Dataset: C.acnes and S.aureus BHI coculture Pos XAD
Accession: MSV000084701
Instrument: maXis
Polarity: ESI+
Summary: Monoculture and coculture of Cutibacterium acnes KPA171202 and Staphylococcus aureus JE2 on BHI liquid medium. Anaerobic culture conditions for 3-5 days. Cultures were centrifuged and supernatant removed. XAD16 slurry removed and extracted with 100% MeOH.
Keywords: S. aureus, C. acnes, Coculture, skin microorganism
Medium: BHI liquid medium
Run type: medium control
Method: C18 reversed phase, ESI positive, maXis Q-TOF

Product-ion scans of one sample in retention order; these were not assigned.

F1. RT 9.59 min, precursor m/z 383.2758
WEAK (below 20%) at m/z 234.111, 126.093, 279.176, 206.080, 337.233, 236.128, 178.088, 180.108, 244.122, 320.138, 143.077, 308.199, 319.179.
STRONG (above 20% of base peak) at m/z 383.278, 336.224, 291.170, 263.106, 381.290.

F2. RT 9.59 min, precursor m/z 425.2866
WEAK (below 20%) at m/z 315.117, 423.230, 240.161, 324.332, 365.206, 410.198, 112.080, 362.169, 195.114, 408.305, 323.181, 382.250, 280.166, 203.124, 216.115, 309.130, 243.114.
STRONG (above 20% of base peak) at m/z 425.286.

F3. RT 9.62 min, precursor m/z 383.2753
WEAK (below 20%) at m/z 206.115, 178.090, 126.091, 225.163, 234.113, 180.100, 157.132, 292.173, 279.177, 319.166, 251.107, 194.092, 236.127.
STRONG (above 20% of base peak) at m/z 383.276, 381.286, 291.172, 336.228, 263.100.

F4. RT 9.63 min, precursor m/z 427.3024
WEAK (below 20%) at m/z 425.295, 425.247, 324.319, 324.071, 353.217, 143.073, 315.131, 179.047, 274.073, 239.147, 112.048, 168.107, 263.140, 194.122, 201.992, 109.104, 137.136.
STRONG (above 20% of base peak) at m/z 427.305.

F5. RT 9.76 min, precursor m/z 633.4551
WEAK (below 20%) at m/z 132.102, 199.098, 103.043, 464.285, 225.031, 287.150, 231.070, 337.082, 229.150, 147.124, 405.318, 147.079, 386.191, 289.149, 513.315, 133.080, 285.078.
STRONG (above 20% of base peak) at m/z 633.451.

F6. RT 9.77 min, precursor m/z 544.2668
WEAK (below 20%) at m/z 500.243, 499.238, 402.219, 541.549, 449.165, 244.132, 179.088, 305.140, 501.141, 526.160, 349.280, 183.113, 208.088, 417.100.
STRONG (above 20% of base peak) at m/z 544.267.

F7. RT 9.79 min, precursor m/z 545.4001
WEAK (below 20%) at m/z 119.087, 225.100, 446.167, 214.993, 240.193, 543.216, 183.146, 109.101, 268.077, 389.017, 229.161, 193.014, 505.338, 259.118, 195.973, 196.071, 356.146.
STRONG (above 20% of base peak) at m/z 545.402.

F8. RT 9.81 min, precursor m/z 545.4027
WEAK (below 20%) at m/z 135.083, 542.521, 229.152, 349.964, 409.111, 499.243, 543.319, 166.025, 168.004, 216.092, 270.985, 280.062, 206.136, 479.252, 176.063, 280.115, 235.102.
STRONG (above 20% of base peak) at m/z 545.400.

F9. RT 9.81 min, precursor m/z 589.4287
WEAK (below 20%) at m/z 545.274, 329.136, 187.103, 229.048, 202.134, 393.212, 147.032, 223.091, 238.113, 244.114, 253.194, 297.109, 260.157, 287.126, 289.135, 430.224.
STRONG (above 20% of base peak) at m/z 589.427, 587.546.

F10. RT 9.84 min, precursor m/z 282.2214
WEAK (below 20%) at m/z 211.134, 210.127, 135.099, 238.112, 235.145, 136.080, 139.120, 123.120, 159.119, 111.078, 224.142, 95.090, 97.108, 184.088, 107.069, 252.092.
STRONG (above 20% of base peak) at m/z 282.221, 134.098.

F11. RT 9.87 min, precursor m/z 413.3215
WEAK (below 20%) at m/z 119.087, 411.299, 217.109, 411.234, 226.133, 294.147, 242.186, 349.138, 121.103, 103.057, 159.047, 357.125, 139.086, 95.079, 131.048, 411.188, 376.321.
STRONG (above 20% of base peak) at m/z 413.322.

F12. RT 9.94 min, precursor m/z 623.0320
WEAK (below 20%) at m/z 455.987, 475.994, 413.975, 415.973, 541.009, 331.956, 351.961, 457.982, 289.940, 125.992, 478.988, 269.938, 373.963.
STRONG (above 20% of base peak) at m/z 540.005, 623.032, 477.991, 558.015, 393.969.

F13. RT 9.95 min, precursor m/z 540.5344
WEAK (below 20%) at m/z 274.271, 102.098, 310.110, 327.199, 97.106, 177.113, 133.088, 181.082, 111.120.
STRONG (above 20% of base peak) at m/z 256.263, 540.532, 311.296, 283.262, 284.290, 282.282, 257.270, 312.299, 285.300.

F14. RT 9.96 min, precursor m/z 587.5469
WEAK (below 20%) at m/z 175.096, 464.293, 229.045, 250.142, 309.318, 456.199, 297.085, 209.095, 209.163, 465.300, 326.216, 352.179, 357.113, 409.219, 311.283, 407.282, 510.218.
STRONG (above 20% of base peak) at m/z 587.548.

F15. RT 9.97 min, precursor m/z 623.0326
WEAK (below 20%) at m/z 415.973, 413.978, 541.008, 331.954, 351.960, 289.942, 395.968, 478.992, 353.955, 291.936, 329.959.
STRONG (above 20% of base peak) at m/z 540.006, 623.031, 477.991, 558.017, 475.996, 455.988, 393.970.

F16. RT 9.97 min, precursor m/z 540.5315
WEAK (below 20%) at m/z 257.267, 133.086, 312.300, 499.275, 285.306, 302.313, 281.290, 274.270, 327.194, 300.310, 232.010, 230.254.
STRONG (above 20% of base peak) at m/z 256.263, 540.535, 311.294, 283.264, 284.290, 282.276.

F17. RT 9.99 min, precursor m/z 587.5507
WEAK (below 20%) at m/z 585.239, 164.942, 558.032, 229.157, 187.107, 293.186, 144.074, 172.060, 585.285, 245.935, 584.804, 176.064, 275.166, 183.117, 459.146.
STRONG (above 20% of base peak) at m/z 587.548.

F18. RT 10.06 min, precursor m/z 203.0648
WEAK (below 20%) at m/z 118.067, 188.038, 163.034, 201.107, 159.092, 174.071, 170.079, 121.081, 111.056, 171.094, 142.063, 162.053, 135.075, 155.061, 160.099, 97.945.
STRONG (above 20% of base peak) at m/z 203.065.

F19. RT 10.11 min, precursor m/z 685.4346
WEAK (below 20%) at m/z 409.243, 209.162, 215.145, 441.217, 552.325, 185.078, 427.190, 118.089, 469.226, 195.115, 355.267, 201.136, 384.206, 553.330, 310.319, 440.270, 393.189.
STRONG (above 20% of base peak) at m/z 685.434.

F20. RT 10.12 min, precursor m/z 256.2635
WEAK (below 20%) at m/z 210.114, 102.092, 172.086, 155.070, 195.091, 144.140, 230.244, 154.070, 156.053, 182.087, 157.089, 201.125, 212.082, 114.090.
STRONG (above 20% of base peak) at m/z 256.262, 212.127.

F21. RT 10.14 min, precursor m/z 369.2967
WEAK (below 20%) at m/z 279.164, 323.160, 229.070, 367.276, 291.167, 354.144, 222.060, 209.086, 140.038, 202.100, 195.043, 282.275, 205.065, 324.177, 114.069, 163.035, 168.097.
STRONG (above 20% of base peak) at m/z 369.294.

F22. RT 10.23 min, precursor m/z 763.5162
WEAK (below 20%) at m/z 102.093, 230.110, 434.184, 451.189, 183.153, 362.177, 333.151, 244.131, 227.110, 354.183, 383.193, 473.199.
STRONG (above 20% of base peak) at m/z 101.074.

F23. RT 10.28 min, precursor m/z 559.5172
WEAK (below 20%) at m/z 464.284, 166.085, 557.288, 223.152, 362.202, 164.051, 513.391, 512.379, 186.986, 233.151, 288.120, 257.186, 517.257, 187.152, 207.042, 240.005, 229.165.
STRONG (above 20% of base peak) at m/z 559.515.

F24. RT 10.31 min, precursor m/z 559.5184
WEAK (below 20%) at m/z 464.276, 291.052, 198.094, 176.071, 465.283, 382.199, 263.131, 131.050, 202.168, 317.113, 229.163, 231.174, 273.135, 313.161, 207.064.
STRONG (above 20% of base peak) at m/z 559.517.

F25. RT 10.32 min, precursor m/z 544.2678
WEAK (below 20%) at m/z 541.535, 361.210, 298.117, 255.053, 287.060, 146.980, 411.181, 439.855, 312.291, 275.093, 176.071, 315.077, 386.101, 158.085, 163.149, 269.105, 184.131.
STRONG (above 20% of base peak) at m/z 544.264.

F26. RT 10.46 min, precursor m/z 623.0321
WEAK (below 20%) at m/z 415.971, 331.952, 413.978, 541.007, 289.943, 333.951, 287.947, 351.960, 559.019, 125.994, 478.985.
STRONG (above 20% of base peak) at m/z 540.004, 623.032, 477.986, 558.016, 475.996, 455.984, 393.972.

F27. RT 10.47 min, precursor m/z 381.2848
WEAK (below 20%) at m/z 263.133, 225.158, 235.111, 126.093, 112.080, 337.223, 280.161, 180.106, 334.217, 206.117, 379.214, 263.181, 379.268.
STRONG (above 20% of base peak) at m/z 381.284, 336.227, 291.169, 234.112, 279.171.

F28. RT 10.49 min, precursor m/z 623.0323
WEAK (below 20%) at m/z 455.988, 393.970, 413.976, 415.972, 541.009, 331.952, 457.987, 311.948, 329.956, 351.962, 395.970, 287.944, 333.948.
STRONG (above 20% of base peak) at m/z 540.005, 623.032, 477.989, 558.016, 475.993.

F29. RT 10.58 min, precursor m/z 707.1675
WEAK (below 20%) at m/z 357.065, 224.060, 359.026, 300.065, 301.063, 360.033, 361.029, 355.067, 244.124, 229.153, 705.329, 223.060, 303.030, 287.011, 267.003, 225.066.
STRONG (above 20% of base peak) at m/z 707.174, 356.071.

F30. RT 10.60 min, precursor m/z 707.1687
WEAK (below 20%) at m/z 355.067, 299.057, 359.026, 358.068, 244.128, 357.064, 361.021, 429.088, 302.064, 362.031, 223.071, 705.340, 320.164, 283.050, 227.045.
STRONG (above 20% of base peak) at m/z 707.169, 356.066, 301.063.
